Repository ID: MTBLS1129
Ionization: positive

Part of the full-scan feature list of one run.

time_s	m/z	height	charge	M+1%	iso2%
185	571.061	1.4e4	-	-	-
185	570.807	1.0e4	2	78	-
185	652.413	7.8e3	-	-	-
185	213.159	6.5e3	-	-	-
185	358.147	5.8e3	-	-	-
185	657.367	4.5e3	-	-	-
185	218.974	4.3e3	-	-	-
185	571.560	3.7e3	-	-	-
185	136.061	3.6e3	-	-	-
185	313.154	3.4e3	-	-	-
185	326.066	3.4e3	-	-	-
186	387.242	5.9e3	2	44	-
186	595.107	5.4e3	-	-	-
186	354.199	3.9e3	-	-	-
186	594.851	3.8e3	2	92	-
186	436.223	3.3e3	-	-	-
186	505.931	2.1e4	-	-	-
186	634.856	9.8e3	1	30	-
186	643.380	6.4e3	2	64	-
186	518.243	4.8e3	3	68	-
186	444.279	3.9e3	-	-	-
186	389.183	3.9e3	-	-	-
186	342.236	3.6e3	-	-	-
186	757.880	6.3e3	-	-	-
186	527.808	3.9e3	2	71	-
186	486.584	3.3e3	3	81	-
187	120.080	1.7e4	1	8	-
187	243.206	1.6e4	-	-	-
187	545.822	6.5e3	-	-	-
187	545.575	4.2e3	2	77	-
187	166.086	4.2e3	-	-	-
187	401.274	3.6e3	-	-	-
187	230.079	3.2e3	-	-	-
187	674.689	1.1e4	3	114	-
187	556.325	9.7e3	3	73	-
187	507.017	7.2e3	-	-	-
187	326.826	4.7e3	-	-	-
187	185.114	4.2e3	-	-	-
187	489.733	4.1e3	2	66	-
187	516.005	4.1e3	-	-	-
